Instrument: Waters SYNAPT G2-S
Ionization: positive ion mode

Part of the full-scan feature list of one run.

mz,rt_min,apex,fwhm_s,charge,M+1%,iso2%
475.0007,15.68,1.2e3,46,-,-,-
447.1368,15.68,1.1e3,29,-,-,-
344.0162,15.68,9.8e2,87,-,-,-
306.3055,15.68,7.4e2,46,-,-,-
563.0725,15.68,7.0e2,127,-,-,-
193.0357,15.68,7.0e2,46,-,-,-
224.0631,15.68,6.2e2,17,-,-,-
803.6463,15.76,1.0e4,42,1,56,18
415.0353,15.76,9.4e3,160,1,37,-
789.6324,15.76,8.9e3,29,1,52,25
827.6476,15.76,7.2e3,29,1,48,-
431.0852,15.76,3.8e3,94,1,24,-
400.9834,15.76,2.2e3,75,1,42,-
761.6025,15.76,2.2e3,25,-,-,-
505.0978,15.76,1.8e3,34,-,-,-
780.7041,15.76,1.7e3,24,-,-,-
324.9861,15.76,1.7e3,73,-,-,-
769.7097,15.76,1.3e3,24,-,-,-
192.9802,15.76,1.2e3,33,-,-,-
267.9990,15.76,1.2e3,54,-,-,-
357.0118,15.76,1.1e3,71,-,-,-
577.1223,15.76,1.0e3,53,-,-,-
495.4387,15.76,8.9e2,53,-,-,-
754.6911,15.76,7.6e2,20,-,-,-
252.1680,15.76,6.4e2,24,-,-,-
210.9908,15.76,6.0e2,70,-,-,-
223.0817,15.76,5.8e2,34,-,-,-
266.9988,15.82,5.1e3,99,-,-,-
326.9653,15.82,4.3e3,87,1,30,-
794.7198,15.82,4.1e3,25,1,48,-
283.0487,15.82,4.1e3,119,1,16,-
523.4696,15.82,3.3e3,37,1,40,-
268.9782,15.82,2.8e3,54,-,-,-
489.0535,15.82,2.7e3,94,1,39,37
775.6271,15.82,2.0e3,37,-,-,-
806.7232,15.82,1.7e3,29,1,63,-
509.4498,15.82,1.5e3,25,-,-,-
371.1001,15.82,1.3e3,107,-,-,-
599.5004,15.82,1.2e3,37,-,-,-
787.6748,15.82,1.0e3,17,-,-,-
825.6936,15.82,1.0e3,29,-,-,-
640.5817,15.82,1.0e3,17,-,-,-
521.4533,15.82,1.0e3,25,-,-,-
291.9934,15.82,9.2e2,53,-,-,-
418.0339,15.82,8.3e2,63,-,-,-
813.6980,15.82,8.2e2,29,-,-,-
429.2390,15.82,7.5e2,63,-,-,-
839.7027,15.82,7.4e2,37,-,-,-
166.1073,15.82,7.0e2,58,-,-,-
803.6503,15.90,1.2e4,33,1,48,15
796.7324,15.90,7.0e3,16,1,49,-
822.7466,15.90,7.0e3,24,1,64,-
848.7684,15.90,6.6e3,29,1,59,-
808.7355,15.90,4.8e3,25,1,36,-
834.7486,15.90,4.2e3,25,1,59,-
820.7368,15.90,4.2e3,20,1,46,-
782.7176,15.90,3.9e3,20,1,45,-
549.4858,15.90,2.8e3,37,1,46,-
751.2276,15.90,2.2e3,24,-,-,-
575.5008,15.90,2.0e3,37,1,37,-
846.7516,15.90,1.8e3,29,1,74,-
801.6885,15.90,1.6e3,33,-,-,-
509.4565,15.90,1.6e3,29,-,-,-
601.5173,15.90,1.5e3,24,-,-,-
535.4706,15.90,1.3e3,25,-,-,-
799.6761,15.90,9.8e2,34,-,-,-
369.3496,15.90,8.4e2,75,-,-,-
359.0655,15.90,7.0e2,37,-,-,-
810.7503,15.96,6.9e3,25,1,57,14
207.0324,15.96,6.0e3,112,1,20,-
836.7669,15.96,4.9e3,29,1,59,-
537.4847,15.96,3.7e3,32,1,34,-
563.4987,15.96,1.8e3,20,1,37,-
829.7224,15.96,1.5e3,34,-,-,-
827.7090,15.96,1.5e3,29,1,54,-
795.7175,15.96,1.3e3,29,-,-,-
816.7095,15.96,1.0e3,41,-,-,-
282.9936,15.96,9.3e2,41,-,-,-
179.0352,15.96,8.0e2,66,-,-,-
120.9824,15.96,7.9e2,61,-,-,-
313.2732,15.96,7.6e2,90,-,-,-
799.6072,15.96,5.0e2,53,-,-,-
429.0873,16.02,1.2e4,102,1,47,-
822.7539,16.02,6.8e3,29,1,66,-
282.0514,16.02,5.9e3,119,-,-,-
551.5008,16.02,5.6e3,37,1,42,-
503.1053,16.02,5.2e3,194,-,-,-
221.0843,16.02,4.0e3,238,1,23,-
577.5164,16.02,3.9e3,29,1,43,-
343.0150,16.02,3.4e3,83,-,-,-
223.0637,16.02,2.7e3,63,-,-,-
603.5322,16.02,2.5e3,49,1,43,-
834.7548,16.02,2.2e3,32,-,-,-
237.0789,16.02,1.6e3,58,-,-,-
505.1057,16.02,1.6e3,111,-,-,-
358.0668,16.02,1.5e3,108,-,-,-
265.0198,16.02,1.2e3,66,-,-,-
445.1187,16.02,1.1e3,103,-,-,-
191.0009,16.02,1.1e3,58,-,-,-
308.0249,16.02,1.1e3,46,-,-,-
506.1035,16.02,1.0e3,63,-,-,-
268.9963,16.02,9.5e2,82,-,-,-
328.9619,16.02,9.2e2,78,-,-,-
802.6324,16.02,7.2e2,112,-,-,-
402.9799,16.02,7.1e2,75,-,-,-
223.0276,16.02,6.5e2,53,-,-,-
768.6903,16.02,6.0e2,25,-,-,-
325.9870,16.02,5.5e2,53,-,-,-
824.7666,16.10,7.5e3,34,1,55,18
838.7821,16.10,4.0e3,29,1,61,-
480.2760,16.10,3.4e3,32,-,-,-
417.0335,16.10,2.4e3,156,-,-,-
565.5168,16.10,2.2e3,34,1,45,-
371.0642,16.10,1.7e3,202,-,-,-
815.7148,16.10,1.0e3,37,-,-,-
669.6209,16.10,9.7e2,32,-,-,-
496.2688,16.10,7.9e2,49,-,-,-
298.1899,16.10,7.4e2,66,-,-,-
248.0593,16.10,6.4e2,75,-,-,-
290.1743,16.10,6.3e2,226,-,-,-
591.5284,16.10,4.8e2,20,-,-,-
462.2656,16.16,4.5e3,41,1,32,-
579.5293,16.16,1.6e3,32,1,42,-
369.3542,16.16,8.0e2,37,-,-,-
758.5629,16.16,5.9e2,54,-,-,-
839.6422,16.24,1.3e3,17,-,-,-
605.5488,16.24,1.1e3,25,-,-,-
737.6358,16.24,7.6e2,87,-,-,-
829.7383,16.24,5.4e2,25,-,-,-
522.5970,16.30,2.0e3,61,-,-,-
413.2664,16.30,7.8e2,34,-,-,-
841.6439,16.30,7.3e2,53,-,-,-
380.2908,16.30,7.0e2,36,-,-,-
773.6579,16.30,5.0e2,22,-,-,-
843.7305,16.30,4.5e2,20,-,-,-
787.5907,16.38,1.1e3,36,-,-,-
512.4129,16.38,9.3e2,224,-,-,-
765.6672,16.38,6.9e2,63,-,-,-
234.1854,16.38,6.3e2,41,-,-,-
789.6045,16.38,5.3e2,32,-,-,-
843.6938,16.44,1.7e3,34,-,-,-
761.5913,16.44,9.0e2,54,-,-,-
710.2096,16.44,7.1e2,41,-,-,-
225.1952,16.44,7.0e2,91,-,-,-
465.3410,16.44,6.8e2,58,-,-,-
836.5964,16.44,6.3e2,29,-,-,-
209.1702,16.50,3.6e3,37,-,-,-
763.2229,16.50,2.5e3,44,-,-,-
409.2815,16.50,1.5e3,115,-,-,-
696.6475,16.50,1.5e3,46,1,36,-
607.3910,16.50,8.8e2,41,-,-,-
523.5994,16.50,8.4e2,129,-,-,-
837.6065,16.50,8.3e2,202,-,-,-
226.1436,16.50,7.0e2,87,-,-,-
298.0466,16.50,4.4e2,29,-,-,-
751.2178,16.58,1.7e3,32,-,-,-
149.0235,16.58,1.6e3,251,-,-,-
689.1906,16.58,1.6e3,83,-,-,-
495.2624,16.58,8.5e2,42,-,-,-
794.7287,16.58,8.5e2,24,-,-,-
790.5989,16.58,5.2e2,46,-,-,-
212.1649,16.58,4.8e2,24,-,-,-
723.6212,16.58,4.6e2,25,-,-,-
840.6504,16.58,4.0e2,22,-,-,-
195.1230,16.64,7.9e2,238,-,-,-
830.6552,16.64,7.8e2,24,-,-,-
291.9943,16.64,7.2e2,165,-,-,-
786.6113,16.64,6.7e2,41,-,-,-
577.5110,16.64,5.3e2,20,-,-,-
180.1022,16.64,5.2e2,46,-,-,-
811.6092,16.64,4.5e2,24,-,-,-
299.1608,16.64,4.4e2,49,-,-,-
815.6405,16.72,1.8e3,73,-,-,-
787.6044,16.72,1.7e3,71,-,-,-
522.5894,16.72,9.5e2,32,-,-,-
308.0251,16.72,8.4e2,151,-,-,-
380.2942,16.72,8.0e2,231,-,-,-
747.5458,16.72,6.7e2,29,-,-,-
801.6450,16.72,5.9e2,32,-,-,-
835.6064,16.72,5.8e2,42,-,-,-
735.5183,16.72,5.6e2,62,-,-,-
264.1959,16.72,4.4e2,17,-,-,-
822.7495,16.78,1.1e3,144,-,-,-
579.5339,16.78,9.2e2,46,-,-,-
307.1957,16.78,6.5e2,29,-,-,-
793.7064,16.78,6.1e2,44,-,-,-
195.1130,16.78,5.9e2,61,-,-,-
401.9851,16.78,5.7e2,20,-,-,-
491.0472,16.78,5.5e2,29,-,-,-
652.4046,16.78,4.8e2,29,-,-,-
688.5164,16.78,4.7e2,29,-,-,-
305.1879,16.78,4.7e2,29,-,-,-
557.4445,16.78,4.1e2,46,-,-,-
801.6228,16.86,1.1e3,25,-,-,-
309.2170,16.86,8.3e2,90,-,-,-
760.5644,16.86,6.6e2,58,-,-,-
221.1371,16.86,5.9e2,74,-,-,-
794.7083,16.86,5.8e2,46,-,-,-
608.3776,16.86,4.2e2,41,-,-,-
105.0336,16.86,4.2e2,41,-,-,-
831.6918,16.92,1.7e3,49,-,-,-
818.6770,16.92,1.0e3,94,-,-,-
552.6330,16.92,1.0e3,78,-,-,-
539.1618,16.92,9.7e2,41,-,-,-
430.3837,16.92,6.9e2,44,-,-,-
575.4953,16.92,6.4e2,29,-,-,-
252.1953,16.92,6.3e2,70,-,-,-
311.2680,16.92,4.3e2,37,-,-,-
210.1713,16.92,3.8e2,49,-,-,-
829.6588,16.98,1.4e3,82,-,-,-
839.6325,16.98,1.3e3,49,-,-,-
811.5835,16.98,1.1e3,36,-,-,-
789.6175,16.98,1.0e3,41,-,-,-
382.2532,16.98,7.4e2,112,-,-,-
437.3125,16.98,6.8e2,61,-,-,-
238.1804,16.98,6.5e2,227,-,-,-
759.5692,16.98,6.5e2,34,-,-,-
441.3180,16.98,6.1e2,49,-,-,-
663.4512,17.06,4.8e3,251,-,-,-
537.1639,17.06,3.4e3,247,-,-,-
309.2203,17.06,1.1e3,54,-,-,-
835.5915,17.06,8.7e2,119,-,-,-
788.6120,17.06,8.6e2,58,-,-,-
765.5428,17.06,8.4e2,32,-,-,-
774.5959,17.06,7.4e2,32,-,-,-
223.2161,17.06,7.2e2,58,-,-,-
765.2208,17.06,5.4e2,32,-,-,-
147.0659,17.06,4.9e2,185,-,-,-
355.2192,17.06,4.7e2,58,-,-,-
703.4987,17.06,4.4e2,46,-,-,-
634.4523,17.06,3.6e2,42,-,-,-
612.1805,17.12,1.1e4,300,1,40,17
519.1368,17.12,1.2e3,156,-,-,-
465.3444,17.12,9.6e2,144,-,-,-
764.5417,17.12,8.8e2,53,-,-,-
239.1482,17.12,8.7e2,222,-,-,-
665.4569,17.12,8.2e2,181,-,-,-
491.0546,17.12,6.1e2,42,-,-,-
823.7568,17.12,6.0e2,98,-,-,-
154.1228,17.12,5.7e2,83,-,-,-
170.1176,17.12,4.9e2,62,-,-,-
411.3700,17.12,4.6e2,37,-,-,-
640.5769,17.12,4.5e2,25,-,-,-
731.1243,17.12,4.5e2,34,-,-,-
282.2053,17.12,4.4e2,66,-,-,-
445.2642,17.12,4.4e2,37,-,-,-
788.5970,17.20,8.2e2,120,-,-,-
652.4108,17.20,8.1e2,71,-,-,-
549.4843,17.20,7.2e2,156,-,-,-
247.1823,17.20,6.9e2,29,-,-,-
765.5336,17.20,6.6e2,32,-,-,-
600.4611,17.20,6.6e2,37,-,-,-
814.6373,17.20,5.9e2,17,-,-,-
731.5265,17.20,5.8e2,82,-,-,-
228.2317,17.20,5.6e2,44,-,-,-
575.5024,17.20,5.4e2,103,-,-,-
836.7745,17.20,5.4e2,42,-,-,-
787.6256,17.20,5.2e2,29,-,-,-
401.2350,17.20,5.0e2,98,-,-,-
193.1319,17.20,4.5e2,37,-,-,-
763.5472,17.20,3.6e2,29,-,-,-
206.1177,17.26,1.5e3,120,-,-,-
801.6349,17.26,9.6e2,32,-,-,-
297.2163,17.26,9.1e2,234,-,-,-
181.1336,17.26,7.4e2,246,-,-,-
439.2035,17.26,7.3e2,115,-,-,-
505.0932,17.26,7.2e2,86,-,-,-
824.7529,17.26,6.9e2,66,-,-,-
814.6052,17.26,6.8e2,32,-,-,-
325.3289,17.26,5.9e2,71,-,-,-
761.6022,17.26,5.5e2,82,-,-,-
252.2066,17.26,5.5e2,83,-,-,-
538.1618,17.34,2.4e3,268,-,-,-
750.5250,17.34,1.1e3,70,-,-,-
808.7285,17.34,1.0e3,58,-,-,-
281.1863,17.34,7.8e2,131,-,-,-
284.0482,17.34,5.7e2,49,-,-,-
264.1940,17.34,5.3e2,37,-,-,-
752.6339,17.34,5.0e2,29,-,-,-
734.5310,17.34,4.9e2,41,-,-,-
538.4868,17.34,4.6e2,29,-,-,-
111.0918,17.34,4.3e2,20,-,-,-
308.1852,17.40,3.4e3,280,-,-,-
786.5981,17.40,1.3e3,132,-,-,-
186.1854,17.40,7.9e2,226,-,-,-
225.1960,17.40,7.5e2,185,-,-,-
690.1995,17.40,7.0e2,46,-,-,-
773.5741,17.40,6.3e2,73,-,-,-
758.5698,17.40,6.1e2,42,-,-,-
391.3398,17.40,5.5e2,41,-,-,-
813.6444,17.40,4.9e2,37,-,-,-
819.6730,17.40,4.3e2,44,-,-,-
837.2228,17.46,1.5e3,42,-,-,-
846.7041,17.46,1.2e3,115,-,-,-
409.2754,17.46,1.1e3,29,-,-,-
838.2367,17.46,1.1e3,141,-,-,-
751.5222,17.46,8.7e2,149,-,-,-
760.5754,17.46,8.4e2,37,-,-,-
614.4817,17.46,7.4e2,78,-,-,-
506.1032,17.46,6.0e2,41,-,-,-
810.7600,17.46,5.5e2,41,-,-,-
773.5875,17.46,5.3e2,86,-,-,-
669.6158,17.46,4.8e2,32,-,-,-
202.1800,17.46,4.4e2,37,-,-,-
837.2442,17.54,1.6e3,34,-,-,-
307.2018,17.54,1.2e3,178,-,-,-
388.3919,17.54,1.2e3,119,-,-,-
759.5662,17.54,6.5e2,17,-,-,-
753.2401,17.54,5.8e2,32,-,-,-
608.3964,17.54,5.0e2,34,-,-,-
224.0614,17.54,4.5e2,54,-,-,-
208.1323,17.54,4.1e2,37,-,-,-
688.1971,17.60,5.4e3,222,-,-,-
415.2520,17.60,1.2e3,90,-,-,-
354.2849,17.60,7.3e2,70,-,-,-
672.5207,17.60,6.3e2,78,-,-,-
732.5349,17.60,6.1e2,91,-,-,-
668.6276,17.60,6.0e2,37,-,-,-
570.5962,17.60,5.3e2,86,-,-,-
369.4280,17.60,5.3e2,61,-,-,-
717.5145,17.60,5.3e2,66,-,-,-
552.5007,17.60,5.0e2,37,-,-,-
306.2166,17.60,4.3e2,29,-,-,-
521.4551,17.60,3.7e2,25,-,-,-
750.5164,17.68,1.4e3,90,-,-,-
841.6737,17.68,1.3e3,36,-,-,-
505.1030,17.68,1.3e3,41,-,-,-
752.2222,17.68,1.3e3,70,-,-,-
710.2021,17.68,1.2e3,115,1,46,-
830.6595,17.68,9.6e2,32,-,-,-
832.6775,17.68,8.4e2,58,-,-,-
224.1280,17.68,8.2e2,144,-,-,-
441.3207,17.68,7.1e2,115,-,-,-
746.5578,17.68,6.9e2,268,-,-,-
224.1650,17.68,6.9e2,173,-,-,-
520.1357,17.68,6.8e2,177,-,-,-
270.3153,17.68,6.5e2,197,-,-,-
153.0914,17.68,5.2e2,37,-,-,-
162.0911,17.68,4.7e2,61,-,-,-
349.1854,17.68,4.7e2,37,-,-,-
644.4848,17.68,4.5e2,32,-,-,-
700.5619,17.68,3.7e2,44,-,-,-
209.1639,17.74,1.1e3,32,-,-,-
608.3863,17.74,1.1e3,202,-,-,-
228.1022,17.74,9.0e2,210,-,-,-
814.6323,17.74,8.9e2,91,-,-,-
280.1908,17.74,8.8e2,403,-,-,-
607.3890,17.74,8.3e2,136,-,-,-
365.1603,17.74,7.9e2,37,-,-,-
179.1180,17.74,7.4e2,58,-,-,-
236.1646,17.74,6.5e2,149,-,-,-
103.0755,17.74,6.2e2,243,-,-,-
811.6022,17.74,6.0e2,58,-,-,-
813.5996,17.74,5.8e2,20,-,-,-
399.3582,17.74,5.8e2,79,-,-,-
305.1849,17.74,5.4e2,110,-,-,-
491.0508,17.74,5.4e2,46,-,-,-
340.3937,17.74,5.0e2,37,-,-,-
283.1746,17.82,1.3e3,168,-,-,-
476.3056,17.82,1.0e3,132,-,-,-
787.5982,17.82,9.8e2,37,-,-,-
261.1956,17.82,9.7e2,292,-,-,-
786.5873,17.82,9.3e2,66,-,-,-
614.1873,17.82,9.2e2,34,-,-,-
803.6440,17.82,9.1e2,37,-,-,-
327.0775,17.82,8.7e2,247,-,-,-
212.2004,17.82,6.0e2,58,-,-,-
284.2949,17.82,5.9e2,119,-,-,-
279.2067,17.82,5.8e2,24,-,-,-
628.4994,17.82,5.3e2,94,-,-,-
237.1961,17.88,2.0e3,193,-,-,-
841.6571,17.88,1.4e3,61,-,-,-
816.6486,17.88,1.1e3,58,-,-,-
309.1881,17.88,1.1e3,190,-,-,-
437.3117,17.88,7.2e2,82,-,-,-
521.1367,17.88,4.7e2,32,-,-,-
371.2265,17.94,1.7e3,193,-,-,-
323.1959,17.94,1.3e3,243,-,-,-
241.2352,17.94,1.2e3,239,-,-,-
432.2788,17.94,9.8e2,231,-,-,-
487.5035,17.94,9.6e2,29,-,-,-
277.1907,17.94,8.6e2,115,-,-,-
313.3209,17.94,8.4e2,144,-,-,-
325.2106,17.94,7.8e2,185,-,-,-
175.1329,17.94,7.2e2,226,-,-,-
207.1854,17.94,7.2e2,264,-,-,-
759.5646,17.94,6.4e2,132,1,70,-
343.9910,17.94,5.6e2,119,-,-,-
540.4457,17.94,5.4e2,156,-,-,-
267.2080,17.94,5.2e2,112,-,-,-
777.5736,17.94,4.8e2,25,-,-,-
431.3905,17.94,4.8e2,83,-,-,-
164.1068,17.94,4.6e2,112,-,-,-
250.1910,17.94,4.5e2,32,-,-,-
327.2004,18.02,2.1e3,193,-,-,-
343.2947,18.02,1.2e3,181,-,-,-
831.6879,18.02,1.0e3,54,-,-,-
556.4392,18.02,9.5e2,173,-,-,-
407.3355,18.02,7.4e2,285,-,-,-
211.1802,18.02,6.2e2,107,-,-,-
